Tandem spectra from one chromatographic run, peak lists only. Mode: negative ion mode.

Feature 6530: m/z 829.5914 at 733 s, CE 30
277.2165   16%
278.2205   6%
279.2329   99%
280.2365   66%
281.2487   100%
282.2521   55%
283.2654   5%
284.2675   6%
406.8847   4%
445.1537   4%
494.7783   4%
504.3132   4%
507.3286   5%
769.5565   15%

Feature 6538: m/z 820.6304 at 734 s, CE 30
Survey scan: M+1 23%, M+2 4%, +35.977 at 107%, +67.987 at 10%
78.9589   8%
122.9854   3%
168.0430   41%
169.0466   3%
269.2488   4%
270.2520   4%
277.2173   28%
279.2329   51%
281.2485   12%
282.2518   6%
283.2652   13%
752.5587   3%
759.6027   4%
760.6057   100%

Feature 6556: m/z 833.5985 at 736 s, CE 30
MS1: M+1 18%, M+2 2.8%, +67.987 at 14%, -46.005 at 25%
78.9587   5%
168.0428   12%
169.0463   3%
279.2329   85%
280.2364   100%
281.2371   47%
282.2401   8%
282.2520   15%
283.2659   24%
284.2681   31%
285.2706   20%
286.2730   5%
510.3475   6%
773.6090   33%

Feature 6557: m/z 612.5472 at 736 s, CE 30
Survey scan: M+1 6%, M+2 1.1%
181.1597   3%
293.2851   3%
311.2953   3%
336.3269   15%
338.3417   2%
339.3462   3%
364.3588   4%
365.3621   11%
366.3650   9%
518.5300   6%
534.5228   10%
536.5319   6%
565.5375   3%
566.5481   100%

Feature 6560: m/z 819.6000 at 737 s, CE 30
78.9588   5%
122.9852   3%
168.0430   41%
269.2487   12%
270.2521   7%
281.2486   18%
282.2520   13%
759.6025   100%

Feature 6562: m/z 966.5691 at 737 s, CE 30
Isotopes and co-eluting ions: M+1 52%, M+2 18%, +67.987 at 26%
112.9854   100%
128.0496   2%
130.0684   2%
223.0685   2%
279.2320   3%
719.2469   2%

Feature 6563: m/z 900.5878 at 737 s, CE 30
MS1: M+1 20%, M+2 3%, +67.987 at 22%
112.9854   100%
114.9894   8%
180.8616   4%
184.0713   4%
209.1839   4%
348.1351   4%
391.9251   5%
407.7197   4%
407.7518   5%
455.7590   4%
756.8624   4%
772.5936   5%
837.5262   5%
855.0113   4%

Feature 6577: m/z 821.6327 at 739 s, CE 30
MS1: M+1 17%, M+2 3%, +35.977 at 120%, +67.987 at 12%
78.9588   9%
168.0430   39%
169.0464   7%
277.2172   17%
278.2212   12%
279.2329   37%
280.2364   27%
281.2487   12%
282.2523   8%
283.2639   8%
284.2678   6%
760.6053   8%
761.6093   100%
771.5842   7%

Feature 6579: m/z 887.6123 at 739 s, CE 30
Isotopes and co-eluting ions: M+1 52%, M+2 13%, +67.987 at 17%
82.9608   3%
86.9730   3%
112.9854   100%
168.0433   4%
207.0764   4%
248.9302   3%
361.9465   3%
488.1874   4%
618.1782   3%
651.6099   4%
706.0568   3%
714.7079   3%
759.6024   23%
828.2939   3%

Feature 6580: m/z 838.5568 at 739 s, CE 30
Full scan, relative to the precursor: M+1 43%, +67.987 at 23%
140.0111   4%
148.8120   4%
148.8198   6%
148.8297   13%
148.8398   11%
148.8488   6%
148.8579   4%
148.8840   3%
279.2329   100%
281.2485   20%
309.2807   6%
311.2955   32%
508.3413   4%
770.5731   7%

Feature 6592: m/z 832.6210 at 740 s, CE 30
78.9589   5%
168.0430   40%
169.0465   4%
279.2329   99%
280.2364   100%
281.2391   23%
281.2502   14%
282.2520   21%
283.2652   34%
284.2676   32%
285.2706   11%
509.3434   4%
510.3486   4%
772.6062   73%

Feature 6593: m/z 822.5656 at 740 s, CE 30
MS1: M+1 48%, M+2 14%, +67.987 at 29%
168.0427   10%
169.0460   3%
277.2174   100%
278.2203   4%
279.2329   54%
280.2364   8%
281.2487   18%
283.2643   14%
494.3616   9%
754.5719   12%
761.6108   4%
762.6133   25%
770.5732   3%
772.5991   5%

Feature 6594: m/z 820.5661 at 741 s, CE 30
78.9589   6%
122.9850   3%
168.0430   36%
169.0466   3%
269.2488   4%
270.2522   5%
277.2172   13%
279.2329   29%
281.2487   16%
282.2520   9%
283.2658   8%
759.6024   5%
760.6059   100%
770.5701   2%

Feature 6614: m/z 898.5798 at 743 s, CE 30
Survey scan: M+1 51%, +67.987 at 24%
112.9854   100%
279.2328   6%
281.2489   1%
283.2639   2%
770.5657   1%
804.5472   1%

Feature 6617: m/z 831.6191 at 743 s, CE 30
78.9588   2%
122.9851   1%
168.0430   23%
224.0693   2%
279.2330   100%
280.2364   63%
281.2486   23%
282.2520   15%
283.2642   35%
284.2676   22%
508.3406   3%
509.3443   4%
771.6029   45%

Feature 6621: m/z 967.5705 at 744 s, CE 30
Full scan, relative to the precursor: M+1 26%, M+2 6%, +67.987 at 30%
92.9654   4%
105.9836   4%
112.9854   100%
180.9731   5%
188.1709   4%
293.9467   4%
357.7447   5%
407.0917   5%
705.0866   5%
771.6021   9%

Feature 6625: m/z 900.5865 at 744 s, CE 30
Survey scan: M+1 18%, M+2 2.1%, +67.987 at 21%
112.9854   100%
113.9887   8%
145.1098   4%
242.7505   4%
281.2431   5%
341.2416   4%
398.9940   5%
406.7344   4%
464.2265   4%
671.3043   5%
772.6053   10%

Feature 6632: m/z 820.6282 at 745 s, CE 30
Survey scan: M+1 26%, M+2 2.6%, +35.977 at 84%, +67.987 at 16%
78.9589   7%
122.9849   2%
168.0430   36%
169.0462   4%
269.2491   5%
270.2520   3%
277.2172   10%
279.2329   32%
281.2486   15%
282.2520   8%
283.2659   7%
759.6012   5%
760.6057   100%
770.5703   2%

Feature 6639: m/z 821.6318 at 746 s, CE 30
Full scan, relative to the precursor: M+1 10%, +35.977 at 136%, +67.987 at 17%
78.9586   12%
168.0430   48%
169.0463   7%
277.2171   10%
278.2203   9%
279.2329   36%
280.2364   25%
281.2486   15%
282.2521   11%
283.2639   6%
284.2688   4%
760.6049   10%
761.6106   100%
771.6047   14%

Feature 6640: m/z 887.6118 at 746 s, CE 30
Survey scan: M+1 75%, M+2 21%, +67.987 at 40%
112.9854   100%
183.9779   6%
406.4870   5%
511.6002   5%
628.9249   5%
664.0546   6%
759.5989   25%

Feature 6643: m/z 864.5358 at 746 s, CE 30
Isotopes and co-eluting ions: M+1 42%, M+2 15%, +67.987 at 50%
219.0286   2%
228.2838   3%
253.2166   3%
277.2179   3%
279.2330   34%
281.2486   100%
318.8018   3%
342.0205   3%
407.5000   3%
446.3051   4%
464.3152   9%
728.5602   36%
734.1864   3%

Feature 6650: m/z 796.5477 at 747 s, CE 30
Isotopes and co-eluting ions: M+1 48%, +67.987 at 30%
253.2174   3%
267.2688   1%
277.2170   3%
279.2329   33%
280.2361   3%
281.2486   100%
337.3117   2%
339.3278   1%
446.3040   4%
464.3146   10%
466.3295   2%
728.5599   14%

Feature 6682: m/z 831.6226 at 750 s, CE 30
78.9588   2%
122.9849   1%
168.0430   23%
224.0692   3%
279.2330   100%
280.2364   67%
281.2486   22%
282.2520   14%
283.2643   36%
284.2677   23%
508.3401   4%
509.3434   4%
771.6028   39%

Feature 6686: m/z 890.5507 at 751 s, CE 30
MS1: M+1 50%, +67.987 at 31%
112.9851   3%
140.0114   1%
277.2162   2%
279.2329   100%
281.2490   2%
474.3362   3%
492.3457   10%
754.5754   25%

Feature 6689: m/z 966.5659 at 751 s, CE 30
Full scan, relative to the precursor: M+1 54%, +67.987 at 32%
87.0295   5%
112.9855   100%
145.0477   6%
151.0776   6%
197.0290   5%
318.6967   5%
407.2295   5%
407.2644   6%
420.2087   5%
549.4645   6%
587.8782   5%
719.8975   5%
729.3694   6%

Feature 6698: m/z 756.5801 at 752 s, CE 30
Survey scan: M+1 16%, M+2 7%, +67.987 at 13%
140.0115   2%
196.0378   2%
278.2209   1%
279.2329   100%
280.2363   92%
281.2396   32%
282.2523   1%
474.3342   2%
475.3389   3%
476.3415   4%
492.3460   4%
493.3493   7%
494.3541   7%
756.5842   7%

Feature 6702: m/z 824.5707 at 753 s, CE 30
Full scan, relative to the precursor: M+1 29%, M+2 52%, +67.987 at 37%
168.0428   2%
277.2176   3%
279.2328   100%
280.2363   73%
281.2371   22%
353.4185   2%
476.3448   2%
493.3498   9%
494.3560   4%
505.3429   2%
683.5408   2%
756.5880   16%
778.9763   2%
780.1126   2%

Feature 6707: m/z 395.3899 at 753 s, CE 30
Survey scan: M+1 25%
100.2707   3%
103.3113   3%
130.2533   3%
148.7784   3%
157.6731   3%
173.4859   30%
190.1448   4%
211.5356   3%
306.4237   4%
395.3892   100%

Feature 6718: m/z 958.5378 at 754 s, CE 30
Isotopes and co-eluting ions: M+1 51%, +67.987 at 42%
95.1132   3%
112.9853   13%
153.0289   3%
176.8543   3%
279.2329   100%
284.0222   3%
366.8720   3%
386.2682   3%
451.3280   3%
459.7119   3%
492.3462   5%
590.1418   3%
754.5743   30%
851.4409   3%

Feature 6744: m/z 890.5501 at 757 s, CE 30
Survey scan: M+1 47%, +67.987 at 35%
102.9564   4%
104.9536   2%
107.9494   1%
112.9853   4%
125.8824   1%
208.8106   1%
279.2329   100%
282.8582   1%
326.3346   1%
474.3355   5%
492.3470   10%
730.4395   1%
754.5752   26%

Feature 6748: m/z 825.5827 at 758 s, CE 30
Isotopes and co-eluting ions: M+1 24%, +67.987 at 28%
279.2329   100%
280.2363   74%
281.2491   2%
282.2516   4%
283.2650   2%
476.3504   2%
494.3611   6%
495.3655   10%
757.5951   20%

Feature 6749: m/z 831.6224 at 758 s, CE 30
78.9587   2%
168.0429   14%
224.0690   2%
279.2329   100%
280.2363   66%
281.2486   21%
282.2521   13%
283.2643   36%
284.2677   23%
490.3309   1%
508.3416   3%
509.3446   4%
771.6004   27%

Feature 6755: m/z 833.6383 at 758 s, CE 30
168.0430   13%
224.0693   2%
255.2327   2%
256.2364   1%
279.2325   2%
280.2365   3%
281.2487   100%
282.2520   64%
283.2642   44%
284.2677   28%
309.2803   1%
508.3415   3%
509.3445   5%
773.6135   25%

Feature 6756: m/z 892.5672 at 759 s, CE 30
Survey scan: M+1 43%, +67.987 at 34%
112.9851   3%
148.8156   3%
148.8215   4%
148.8270   4%
148.8336   11%
148.8394   4%
148.8455   3%
279.2329   100%
280.2364   8%
281.2402   3%
403.7880   2%
476.3508   3%
494.3602   10%
756.5902   34%

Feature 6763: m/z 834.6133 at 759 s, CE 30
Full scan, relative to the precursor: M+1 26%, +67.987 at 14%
78.9586   3%
168.0430   20%
169.0463   3%
224.0691   3%
279.2328   3%
281.2486   100%
282.2520   92%
283.2543   22%
283.2643   21%
284.2676   42%
285.2705   18%
509.3427   5%
510.3460   5%
774.6212   48%

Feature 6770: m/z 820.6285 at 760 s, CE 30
78.9587   11%
168.0431   35%
231.1897   5%
269.2482   5%
270.2519   6%
277.2169   24%
279.2328   68%
281.2499   20%
282.2520   10%
283.2655   21%
320.1066   4%
658.2936   5%
759.6048   5%
760.6057   100%

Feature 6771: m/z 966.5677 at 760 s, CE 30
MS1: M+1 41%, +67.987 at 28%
78.8873   7%
84.9890   7%
112.9854   100%
176.8411   7%
279.2329   11%
327.3316   7%
648.1190   9%
735.5326   7%

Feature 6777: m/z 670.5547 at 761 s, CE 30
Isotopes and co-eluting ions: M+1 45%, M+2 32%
108.9013   5%
154.8977   5%
624.5855   100%
634.5795   12%

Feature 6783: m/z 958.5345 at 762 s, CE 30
102.9567   39%
107.0067   8%
110.9085   7%
112.9852   16%
279.2327   100%
364.8295   8%
386.2530   8%
423.2217   8%
492.3459   12%
599.8803   8%
632.0516   7%
661.4845   9%
754.5714   35%
860.5296   7%

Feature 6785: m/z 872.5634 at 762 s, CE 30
81.9006   4%
92.8621   5%
112.9854   100%
145.8538   5%
169.0599   5%
339.3608   5%
367.3127   5%
380.2211   5%
461.4886   5%
562.5020   6%
602.3004   5%
722.2338   5%
744.6093   11%

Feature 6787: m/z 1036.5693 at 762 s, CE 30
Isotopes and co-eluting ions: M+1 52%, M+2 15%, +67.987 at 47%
76.0706   5%
112.9855   100%
125.9774   5%
266.1933   6%
308.7068   5%
328.4042   5%
387.9992   5%
410.0515   7%
420.3139   5%
652.3308   6%

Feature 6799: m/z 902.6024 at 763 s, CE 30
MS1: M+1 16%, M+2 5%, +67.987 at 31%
111.9342   4%
112.9855   100%
113.9884   6%
510.2910   5%
537.1401   6%
716.6492   5%
772.4615   5%
774.6278   7%

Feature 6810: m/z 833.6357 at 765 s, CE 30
168.0430   10%
224.0694   2%
255.2327   1%
281.2487   100%
282.2520   65%
283.2642   43%
284.2676   26%
508.3413   3%
509.3444   4%
773.6043   18%

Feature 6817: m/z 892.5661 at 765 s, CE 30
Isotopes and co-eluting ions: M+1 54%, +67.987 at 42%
102.9565   6%
104.9082   3%
104.9537   7%
124.9171   3%
279.2329   100%
280.2363   5%
316.2347   3%
381.4161   3%
476.3535   4%
494.3622   8%
598.4174   3%
756.5892   34%

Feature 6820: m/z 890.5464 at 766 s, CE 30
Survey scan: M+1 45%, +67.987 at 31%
102.9567   40%
148.8171   7%
148.8228   5%
148.8282   9%
148.8353   14%
148.8411   7%
148.8470   8%
279.2329   100%
281.2488   6%
492.3468   8%
754.5753   25%
849.8187   5%
853.4717   5%
872.6011   5%

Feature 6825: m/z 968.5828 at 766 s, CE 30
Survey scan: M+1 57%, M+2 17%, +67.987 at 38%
112.9855   100%
141.0938   2%
172.9427   2%
180.9731   3%
256.2926   2%
281.2489   3%
283.2646   2%
345.0625   2%
579.6711   2%
745.3080   2%
924.9869   2%

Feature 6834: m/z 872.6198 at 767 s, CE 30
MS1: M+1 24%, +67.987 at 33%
111.8446   3%
112.9854   100%
113.9888   4%
189.0150   3%
406.7571   4%
480.1747   3%
486.6624   3%
718.3425   3%
737.4221   3%
744.6110   16%
830.7079   4%

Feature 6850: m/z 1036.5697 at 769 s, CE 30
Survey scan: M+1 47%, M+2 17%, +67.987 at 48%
111.9767   3%
112.9854   100%
168.0026   4%
180.9727   8%
260.8979   3%
305.8655   4%
396.1156   4%
407.0880   4%
429.9471   4%
761.5114   4%

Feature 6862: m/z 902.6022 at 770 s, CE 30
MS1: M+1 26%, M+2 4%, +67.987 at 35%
112.9854   100%
113.9885   7%
114.9896   10%
133.0604   6%
336.2378   7%
559.9625   6%
604.6854   6%
670.6860   6%
774.6230   7%
824.0325   7%
850.9185   7%

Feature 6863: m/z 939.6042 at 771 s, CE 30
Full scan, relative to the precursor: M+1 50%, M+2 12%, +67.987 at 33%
91.8621   3%
111.8831   4%
112.9854   100%
127.9837   4%
140.0081   3%
191.9522   4%
310.1365   4%
406.9055   4%
529.4517   5%
673.9247   4%
743.6073   22%
845.9208   5%

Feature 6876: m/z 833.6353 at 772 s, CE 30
168.0430   8%
224.0693   2%
281.2487   100%
282.2520   66%
283.2642   41%
284.2676   26%
507.3285   1%
508.3414   4%
509.3442   3%
773.6016   16%

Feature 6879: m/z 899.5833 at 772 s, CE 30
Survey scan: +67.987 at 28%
111.1513   8%
112.9855   100%
151.9747   9%
158.1084   8%
182.7924   8%
223.9632   8%
242.9661   9%
400.4713   8%
406.8352   11%
447.5058   9%
566.6708   9%

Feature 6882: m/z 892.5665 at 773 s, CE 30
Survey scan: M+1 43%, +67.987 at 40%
104.9535   19%
105.0698   6%
113.9426   5%
231.9595   6%
279.2331   100%
280.2362   6%
281.2488   47%
409.9580   7%
424.0016   5%
430.0220   6%
756.5905   42%

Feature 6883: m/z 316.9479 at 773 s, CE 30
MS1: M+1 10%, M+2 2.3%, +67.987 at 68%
92.7752   1%
101.6828   1%
106.4768   1%
112.9854   100%
173.4916   2%
205.3464   1%
254.9399   1%
314.3184   1%

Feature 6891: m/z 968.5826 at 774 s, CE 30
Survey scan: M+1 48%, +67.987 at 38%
112.9855   100%
141.1129   2%
180.9731   3%
196.9726   2%
285.7702   2%
300.7004   2%
406.4081   2%
406.4424   3%
407.2777   3%
568.5660   2%

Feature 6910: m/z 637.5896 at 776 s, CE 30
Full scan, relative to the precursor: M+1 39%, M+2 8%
99.9509   35%
102.9201   29%
247.7708   38%
303.3706   32%
349.0811   36%
591.5856   100%
637.5969   82%

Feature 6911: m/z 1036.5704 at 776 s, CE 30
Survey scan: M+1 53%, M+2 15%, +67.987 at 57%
87.0976   5%
112.9855   100%
119.0744   4%
129.8928   5%
180.9731   6%
182.0056   5%
284.3347   5%
424.3590   5%
454.6509   5%

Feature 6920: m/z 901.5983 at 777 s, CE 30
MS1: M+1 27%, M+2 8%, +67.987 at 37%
99.1284   3%
112.9855   100%
113.9889   5%
146.0569   3%
146.8757   3%
195.0915   3%
202.9867   4%
260.0948   3%
431.3519   9%
630.6575   3%
696.2845   3%
773.6129   5%

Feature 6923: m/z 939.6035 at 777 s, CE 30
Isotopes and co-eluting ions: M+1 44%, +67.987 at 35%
78.9004   4%
82.9110   4%
112.9854   100%
162.8961   4%
193.8035   4%
342.2796   4%
440.4329   5%
464.3072   4%
525.4419   4%
594.8978   4%
595.7174   4%
623.0663   5%
743.6089   28%
791.8776   6%

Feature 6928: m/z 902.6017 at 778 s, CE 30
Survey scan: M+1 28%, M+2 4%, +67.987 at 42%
112.9855   100%
119.1574   10%
156.1724   9%
197.7904   10%
246.8265   10%
343.2107   10%
387.2884   10%
407.6691   12%
422.8917   10%
488.1108   9%
682.9971   10%
765.4672   9%
789.1379   10%
900.9492   9%

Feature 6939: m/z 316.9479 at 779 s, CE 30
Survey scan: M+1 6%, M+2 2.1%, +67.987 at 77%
112.9854   100%
173.4882   8%

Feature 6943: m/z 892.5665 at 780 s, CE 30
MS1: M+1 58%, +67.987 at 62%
89.0394   8%
104.9534   10%
137.0281   8%
227.1945   8%
234.9929   8%
240.2802   8%
279.2332   65%
280.2360   7%
281.2487   100%
319.8235   8%
406.7485   9%
492.3462   10%
494.3608   9%
756.5917   50%

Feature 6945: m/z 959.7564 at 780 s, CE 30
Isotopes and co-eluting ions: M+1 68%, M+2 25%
94.8577   38%
102.9568   79%
111.9392   37%
130.0812   38%
240.8290   34%
279.2341   100%
280.2373   75%
332.2733   40%
494.7551   35%
509.7803   41%
644.1418   42%
755.5835   76%
819.0090   42%
913.7209   43%

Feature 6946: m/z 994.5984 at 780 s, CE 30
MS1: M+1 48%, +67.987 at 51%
79.0968   7%
112.9854   100%
233.2394   7%
234.8019   9%
341.7185   7%
344.7255   7%
439.8329   7%
477.0887   9%
509.1926   7%
523.9980   8%
720.0011   7%
793.2874   8%
824.6041   8%
926.8465   7%

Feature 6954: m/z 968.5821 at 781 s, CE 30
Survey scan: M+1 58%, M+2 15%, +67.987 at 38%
75.8773   4%
112.9855   100%
133.9090   4%
137.0647   4%
290.2491   4%
313.3862   4%
343.3116   4%
364.8065   4%
387.3790   4%
407.2696   5%
407.3618   4%
407.3926   6%
445.9136   5%
537.0547   4%

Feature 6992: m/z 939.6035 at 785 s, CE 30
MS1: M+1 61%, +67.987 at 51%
86.0344   6%
92.8644   7%
112.9855   100%
213.9249   7%
214.2060   7%
380.7929   6%
391.0273   6%
396.2455   6%
406.9363   7%
406.9713   6%
411.0268   7%
472.4182   7%
743.6074   21%
832.7114   7%

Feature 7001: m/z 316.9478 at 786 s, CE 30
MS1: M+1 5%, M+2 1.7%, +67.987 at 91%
112.9854   100%

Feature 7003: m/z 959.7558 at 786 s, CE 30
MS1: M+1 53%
102.9566   100%
188.1252   50%
196.0711   53%
279.2333   92%
281.2487   55%
314.8898   57%
323.9438   63%
865.6863   60%
943.8160   74%

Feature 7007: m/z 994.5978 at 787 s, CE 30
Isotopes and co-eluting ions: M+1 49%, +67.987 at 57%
90.0212   10%
112.9855   100%
263.0186   9%
282.6869   7%
293.8257   8%
319.6797   8%
519.0854   9%
536.2746   9%
888.4273   9%

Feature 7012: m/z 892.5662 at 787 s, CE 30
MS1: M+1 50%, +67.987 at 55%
148.8086   16%
148.8143   23%
148.8202   25%
148.8259   23%
148.8319   68%
148.8384   25%
148.8439   24%
148.8499   25%
148.8559   24%
279.2325   100%
281.2492   82%
368.0405   16%
411.9315   15%
756.5932   47%

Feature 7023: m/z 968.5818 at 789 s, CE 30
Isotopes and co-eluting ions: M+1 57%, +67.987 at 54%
76.0685   5%
81.9202   5%
105.0833   5%
112.9854   100%
290.7412   4%
310.9056   5%
312.7392   5%
477.4014   5%
892.0736   6%

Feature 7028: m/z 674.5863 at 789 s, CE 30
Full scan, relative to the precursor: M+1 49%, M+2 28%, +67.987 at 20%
148.8103   39%
148.8178   42%
148.8252   43%
148.8333   100%
148.8411   50%
148.8486   49%
148.8559   38%
148.8633   25%
241.8146   19%
369.7289   20%
389.6790   22%
425.7111   20%
638.6093   33%
655.0687   21%

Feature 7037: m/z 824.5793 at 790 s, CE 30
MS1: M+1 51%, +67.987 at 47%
112.0853   5%
210.1252   6%
279.2330   100%
281.2489   86%
283.2648   9%
308.0677   6%
494.3614   9%
756.5931   12%

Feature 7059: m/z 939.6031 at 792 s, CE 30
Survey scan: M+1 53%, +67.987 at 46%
100.9495   9%
102.9621   9%
112.9854   100%
174.1161   10%
267.2510   11%
273.0838   10%
309.6880   10%
387.6592   10%
406.9182   10%
407.0171   10%
473.2625   11%
561.2385   11%
579.4235   11%
743.6049   22%

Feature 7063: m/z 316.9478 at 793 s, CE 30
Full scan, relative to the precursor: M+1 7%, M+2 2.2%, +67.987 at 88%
112.9854   100%
173.4878   2%

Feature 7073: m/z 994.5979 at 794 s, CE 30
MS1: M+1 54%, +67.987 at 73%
112.9855   100%
318.8461   10%
332.2135   10%
396.1483   10%
405.9645   10%
406.0587   12%
443.7706   11%
489.1784   9%
536.1345   10%
577.0839   11%
593.4608   10%
751.2889   11%
830.1526   10%
883.4618   12%

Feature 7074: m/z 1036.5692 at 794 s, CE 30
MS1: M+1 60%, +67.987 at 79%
112.9855   100%
397.4823   10%
401.8333   9%
456.6606   10%
472.1151   10%
542.6773   9%
619.0874   11%
645.3868   9%

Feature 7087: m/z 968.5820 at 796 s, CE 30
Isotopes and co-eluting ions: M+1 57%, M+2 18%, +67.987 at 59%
82.1037   7%
104.0521   7%
112.9854   100%
310.9174   7%
313.9980   9%
320.9691   7%
325.8840   8%
371.8262   7%
409.7646   8%
409.7955   10%
421.7272   8%
829.1235   7%
850.4739   8%
898.9526   8%

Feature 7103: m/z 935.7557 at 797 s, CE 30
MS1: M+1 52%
92.0247   79%
281.2509   66%
287.7349   80%
324.3945   70%
354.2544   70%
384.4300   76%
487.0947   76%
752.7570   80%
753.3266   100%

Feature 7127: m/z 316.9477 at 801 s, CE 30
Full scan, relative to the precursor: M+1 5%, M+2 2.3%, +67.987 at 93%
112.9854   100%
173.4869   2%

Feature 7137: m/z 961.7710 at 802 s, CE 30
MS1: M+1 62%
177.8739   88%
265.2164   94%
406.7284   100%
543.2552   93%
543.7595   92%
691.4667   90%
704.7892   97%

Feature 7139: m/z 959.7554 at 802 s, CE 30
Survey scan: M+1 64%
75.9344   22%
94.1135   24%
102.9567   34%
107.9036   22%
126.0511   26%
161.0527   22%
214.8558   25%
279.2335   37%
281.2484   100%
293.2121   32%
407.2158   27%
407.2533   35%
407.2843   31%
731.6039   31%

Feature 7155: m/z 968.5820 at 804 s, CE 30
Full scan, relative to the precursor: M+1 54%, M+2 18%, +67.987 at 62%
81.0114   10%
90.8867   11%
98.1223   12%
112.9855   100%
192.8799   11%
247.0118   14%
269.9137   12%
353.4249   11%
409.7236   13%
601.1448   15%
703.1978   12%
722.5026   14%
839.5112   13%
955.2168   18%

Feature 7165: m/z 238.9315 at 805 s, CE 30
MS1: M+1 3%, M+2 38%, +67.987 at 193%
95.9276   9%
102.9567   100%
112.9857   11%
158.9253   18%
195.1395   29%

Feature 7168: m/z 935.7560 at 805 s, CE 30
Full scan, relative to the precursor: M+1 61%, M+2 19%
162.8796   69%
332.7087   83%
342.9199   85%
347.3366   92%
352.3072   82%
409.8772   100%
525.8268   93%
532.6856   86%
723.4547   90%

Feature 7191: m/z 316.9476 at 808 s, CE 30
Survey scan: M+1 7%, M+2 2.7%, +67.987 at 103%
112.9854   100%
173.4852   1%

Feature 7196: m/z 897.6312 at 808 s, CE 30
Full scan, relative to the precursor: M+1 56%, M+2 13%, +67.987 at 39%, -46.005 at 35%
83.0671   12%
112.9855   100%
121.1093   14%
224.8458   12%
265.9676   13%
284.0708   15%
307.2974   12%
371.6592   14%
472.0835   12%
554.6146   16%

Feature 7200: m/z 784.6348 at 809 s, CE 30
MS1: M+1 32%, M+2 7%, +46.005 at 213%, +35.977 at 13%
84.9482   25%
165.9190   25%
240.9281   45%
245.1721   23%
248.9599   23%
256.7326   24%
279.2332   76%
281.2485   100%
406.1389   31%
406.1745   36%
432.4386   25%
463.6970   28%
586.9552   24%

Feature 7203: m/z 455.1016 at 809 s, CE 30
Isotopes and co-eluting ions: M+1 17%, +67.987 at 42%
95.9034   7%
112.9855   100%
114.9894   11%
116.0790   8%
146.1734   8%
223.8212   8%
262.9785   8%
281.7689   9%
296.7340   8%
300.0715   8%
303.1303   8%
341.1088   12%
343.9482   9%
391.2090   9%

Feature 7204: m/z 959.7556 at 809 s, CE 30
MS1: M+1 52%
102.9565   21%
105.8655   22%
148.8088   23%
148.8148   36%
148.8206   37%
148.8263   29%
148.8324   100%
148.8388   36%
148.8445   33%
148.8503   36%
148.8562   25%
281.2477   27%
506.5839   20%
614.8822   21%

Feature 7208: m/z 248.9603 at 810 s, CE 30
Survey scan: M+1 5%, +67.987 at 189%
112.9854   100%
205.1600   1%

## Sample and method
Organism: Helicoverpa armigera
MS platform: Thermo Fusion Tribrid Orbitrap
Sample: treatment: artificial diet with rCanPI-7 protease inhibitor; medium: artificial diet; material: whole larvae; time: late response (48 h); method: negative mode; chromatography: Reversed phase; ACQUITY UPLC HSS T3 (100 x 2.1mm,1.8um)
Dataset: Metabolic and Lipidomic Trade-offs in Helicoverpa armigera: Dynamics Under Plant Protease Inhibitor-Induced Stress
